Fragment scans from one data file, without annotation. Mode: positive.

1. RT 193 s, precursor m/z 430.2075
strong (>30%): 96.8590 159.0812 187.0754 205.0875 223.0969 430.2127
medium (5-30%): 132.8727 137.0601 234.0838 341.9128

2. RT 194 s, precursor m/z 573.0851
strong (>30%): 573.0851

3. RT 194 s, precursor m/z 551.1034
strong (>30%): 551.1035

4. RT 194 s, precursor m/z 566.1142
strong (>30%): 566.1143

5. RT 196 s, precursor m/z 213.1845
strong (>30%): 213.1845

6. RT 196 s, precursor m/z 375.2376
strong (>30%): 375.2376

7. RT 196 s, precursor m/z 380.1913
strong (>30%): 380.1913

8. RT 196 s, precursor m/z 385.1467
strong (>30%): 385.1467

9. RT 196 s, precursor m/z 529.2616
strong (>30%): 177.1636 213.1846 375.2374 380.1911 385.1465 449.1074 465.1024 507.2798 522.2905 524.3060 529.2614
medium (5-30%): 195.1742 376.2408 386.1499 406.2431 408.2224 411.1987 450.1110 463.1229 508.2832 523.2939 525.3096

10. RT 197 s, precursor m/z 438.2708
strong (>30%): 96.8620 213.1501 438.2726
medium (5-30%): 87.1085 195.1390

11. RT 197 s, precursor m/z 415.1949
strong (>30%): 415.1949
medium (5-30%): 410.2395

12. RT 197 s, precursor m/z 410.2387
strong (>30%): 410.2387

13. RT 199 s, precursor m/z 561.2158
strong (>30%): 96.8611 162.9815 561.2145
medium (5-30%): 54.9069 62.0185 150.0005 153.1429 163.0036 418.4695 469.0244 499.9888 551.2413

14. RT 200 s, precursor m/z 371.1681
strong (>30%): 371.1681

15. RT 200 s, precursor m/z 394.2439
strong (>30%): 72.1999 96.8571 96.8638
medium (5-30%): 50.4382 51.5430 57.6720 65.0691 68.6791 72.1963 105.2627 122.2123 132.2291 149.6317

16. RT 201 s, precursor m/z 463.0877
strong (>30%): 463.0877

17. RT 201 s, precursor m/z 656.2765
strong (>30%): 449.1084
medium (5-30%): 177.1639 209.1538 213.1851 219.1017 287.0549 348.2748 362.1964 371.1685 371.2063 375.2381 450.1117 465.1033 471.0902 472.0937 507.2805 524.3071 525.3105 529.2624 656.2766
weak (<5%): 250.1440 525.2311

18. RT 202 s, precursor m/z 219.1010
strong (>30%): 146.0809 219.1012
medium (5-30%): 125.9862 137.0595 138.0548 140.0679 141.9584 150.0547 156.0418 158.9611 169.1220 171.1488 175.1478 182.9848 184.9852 191.1427 194.1172 209.1533

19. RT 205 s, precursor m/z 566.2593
strong (>30%): 96.8611
medium (5-30%): 63.0428 82.9453 85.9592 89.8955 188.2440 222.0236 246.0421 271.0609 500.8839 523.8209 555.9629

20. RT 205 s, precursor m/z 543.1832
strong (>30%): 543.1832

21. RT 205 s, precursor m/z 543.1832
strong (>30%): 543.1828
weak (<5%): 95.1338 96.8600 98.9644 185.0423 207.1588

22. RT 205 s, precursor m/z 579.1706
strong (>30%): 579.1713
medium (5-30%): 197.1173 409.1472 463.1236 538.2288 543.1840
weak (<5%): 146.0813 242.1751 271.0587 348.2745 404.1918 409.1834 411.1995 432.2231 449.1080 464.1272 479.1189 482.2599 487.2154 539.2322 544.1879 566.2601

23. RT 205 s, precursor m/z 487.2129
strong (>30%): 197.1166 449.1064 487.2134
medium (5-30%): 182.9846 198.1199 209.1530 242.1742 332.2209 366.2105 366.2269 371.1682 371.2050 404.1902 406.2423 409.1455 411.1977 450.1099 465.1013 466.1048 479.1169 482.2581 483.2616

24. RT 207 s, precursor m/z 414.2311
strong (>30%): 197.1154
medium (5-30%): 140.0668 150.0536 167.0112 171.1476 182.9835 184.9838 198.1187 209.1517 225.1463 242.1727 332.2188 346.1980 371.2028 404.1877 404.2239 406.2396 409.1432 409.1794 410.2503 411.1951 414.2294

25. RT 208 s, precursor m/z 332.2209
strong (>30%): 332.2209
medium (5-30%): 133.1009 137.0593 137.0957 140.0677 167.0123 171.1486 182.9846 184.9850 191.1424 197.1166 209.1529 330.2052
weak (<5%): 125.9860 141.9581 150.0545 154.0857 158.9608 194.1170 242.1742 271.0577 303.0489

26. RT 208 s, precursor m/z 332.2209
strong (>30%): 288.1936 332.2194
medium (5-30%): 137.0588 152.1424
weak (<5%): 80.0497 91.0543 96.8612 153.1508 162.9821 216.1014 300.1627

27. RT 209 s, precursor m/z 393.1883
strong (>30%): 133.1013 137.0597 140.0681 146.0812 150.0550 191.1430 197.1172 209.1536 371.2063 393.1882
medium (5-30%): 137.0961 138.0550 141.9586 158.9613 171.1492 182.9852 194.1175 242.1749 299.0736 322.1496 348.2745 350.2902

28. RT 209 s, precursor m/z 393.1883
strong (>30%): 393.1898
weak (<5%): 72.6430 96.8598 140.1303

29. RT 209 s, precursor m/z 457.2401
strong (>30%): 457.2407
weak (<5%): 71.9944 96.8610 163.8768 201.0202 203.0522 243.7921 277.1750 329.2796 439.2943

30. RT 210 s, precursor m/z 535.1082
strong (>30%): 535.1082

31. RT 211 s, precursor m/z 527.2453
strong (>30%): 527.2453

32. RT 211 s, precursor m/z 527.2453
strong (>30%): 527.2469
medium (5-30%): 62.0161 96.8582 96.8653 153.1396 162.9665 162.9804 178.0132 468.9906
weak (<5%): 109.0565 109.0953 153.1507 153.8970 177.9978 300.1623

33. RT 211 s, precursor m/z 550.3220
strong (>30%): 550.3220

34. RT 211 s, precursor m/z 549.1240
strong (>30%): 549.1240

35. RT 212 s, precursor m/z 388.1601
strong (>30%): 388.1600

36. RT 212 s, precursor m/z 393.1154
strong (>30%): 393.1154

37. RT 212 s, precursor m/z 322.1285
strong (>30%): 96.8622
medium (5-30%): 118.0427 170.1988 227.0002

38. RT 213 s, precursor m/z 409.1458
strong (>30%): 247.0939 409.1454
medium (5-30%): 96.8591 162.9669 162.9808
weak (<5%): 62.0182 96.8642 153.1439 162.9756 185.0411 229.1205 247.0700 300.1638

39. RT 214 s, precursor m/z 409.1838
strong (>30%): 409.1838

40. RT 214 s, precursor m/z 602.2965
strong (>30%): 602.2964

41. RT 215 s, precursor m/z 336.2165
strong (>30%): 163.1327 182.9850 211.1690 214.1799 332.2218 336.2166
medium (5-30%): 125.9863 137.0596 140.0681 141.9585 150.0549 154.0861 158.9612 167.0127 171.1491 184.9853 185.1147 191.1428 194.1174 199.9878 209.1534 212.1725

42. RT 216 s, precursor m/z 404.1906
strong (>30%): 182.9846 191.1425 366.2265 371.2055 373.2213 383.1666 393.1873 404.1904
medium (5-30%): 137.0594 140.0678 163.1324 167.0124 171.1487 184.9850 209.1530 211.1686 332.2212 336.2159 366.1752 378.2112 384.1698 385.1828

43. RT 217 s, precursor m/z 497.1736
strong (>30%): 182.9843 191.1421 366.1741 383.1658 385.1816 393.1863 404.1895 409.1441 449.1057 463.1211 465.1005 497.1732
medium (5-30%): 140.0674 209.1526 211.1682 251.1265 273.1082 366.2256 371.2045 373.2206 378.2104 416.2620

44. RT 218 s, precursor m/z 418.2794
strong (>30%): 140.0680 182.9850 211.1690 373.2218 383.1674 385.1830 395.2036 404.1910 409.1462 418.2795
medium (5-30%): 137.0596 150.0549 158.9611 163.1327 167.0126 171.1490 184.9854 193.1586 295.1513 346.2011 366.1755 396.2073

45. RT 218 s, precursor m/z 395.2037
strong (>30%): 395.2037

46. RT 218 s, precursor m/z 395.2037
strong (>30%): 395.2045
weak (<5%): 59.0429 62.0185 96.8631 109.9739 142.9355 153.1517 162.9556 162.9670 162.9805 162.9986 300.1708 301.9962 307.7719 377.9721

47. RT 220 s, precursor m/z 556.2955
strong (>30%): 556.2955

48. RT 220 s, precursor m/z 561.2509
strong (>30%): 561.2509

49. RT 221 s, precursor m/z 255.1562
strong (>30%): 140.0679 167.0125 179.1427 182.9848 184.9852 197.1532 215.1638 233.1743 255.1561
medium (5-30%): 125.9862 137.0595 141.9584 150.0547 154.0860 158.9610 171.1488 175.1477 194.1172 197.1169 199.9875 216.1672 236.1671

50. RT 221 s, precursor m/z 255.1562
strong (>30%): 255.1569
medium (5-30%): 162.9718
weak (<5%): 55.0698 64.0624 96.8620 153.1447

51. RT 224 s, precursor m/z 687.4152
strong (>30%): 687.4152

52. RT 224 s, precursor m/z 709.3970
strong (>30%): 709.3970

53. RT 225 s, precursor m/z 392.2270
strong (>30%): 137.0595 140.0680 150.0548 158.9610 167.0125 171.1489 182.9849 184.9853 194.1172 267.1198 348.2165 392.2273
medium (5-30%): 125.9862 141.9584 154.0860 186.9807 195.1222 199.9875 223.1688 227.1273 236.1671 371.1483

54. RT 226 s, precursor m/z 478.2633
strong (>30%): 140.0671 167.0116 171.1478 182.9838 184.9841 436.2147 449.1045 465.0993 478.2609
medium (5-30%): 137.0587 150.0539 158.9600 183.0767 194.1161 316.2247 348.2144 433.1097 439.2265 441.1698 457.2031 461.2341 463.1200

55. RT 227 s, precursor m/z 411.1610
strong (>30%): 140.0672 182.9839 183.0768 348.2145 406.2042 411.1596
medium (5-30%): 125.9855 137.0588 141.9576 150.0539 158.9602 167.0116 171.1479 184.9842 194.1162 199.9865 291.1416 363.2614 364.2093 404.1886 407.2075 409.1437

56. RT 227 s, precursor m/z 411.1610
strong (>30%): 249.1100 411.1603
medium (5-30%): 96.8615 162.9754
weak (<5%): 62.9743 153.1478 300.1647 300.1937

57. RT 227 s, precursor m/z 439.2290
strong (>30%): 439.2307
medium (5-30%): 96.8615 162.9756
weak (<5%): 70.0265 153.1418 277.1416 300.1814 423.4589

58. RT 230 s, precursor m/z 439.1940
strong (>30%): 140.0681 146.0811 182.9851 242.2477 249.1848 267.1953 411.1988 439.1939
medium (5-30%): 141.9586 150.0550 158.9613 171.1491 183.0781 184.9855 218.2114 221.1900 227.1277 299.0736 406.2437 412.2021 429.1156 434.2745

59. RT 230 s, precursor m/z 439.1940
strong (>30%): 277.1414 439.1916
medium (5-30%): 96.8637
weak (<5%): 96.8580 128.9859 135.1272 212.9594

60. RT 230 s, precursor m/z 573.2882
strong (>30%): 573.2896
medium (5-30%): 72.1023 96.8619 335.0958
weak (<5%): 63.8896 72.9426 83.9841 88.1155 104.8646 412.5045 539.5048

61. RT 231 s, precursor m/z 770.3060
strong (>30%): 770.3060

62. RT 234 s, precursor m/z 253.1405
strong (>30%): 253.1415
weak (<5%): 57.9561 62.0157 85.0295 96.8591 153.1446 162.9435 162.9661 162.9799 162.9975

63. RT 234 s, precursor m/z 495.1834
strong (>30%): 495.1833
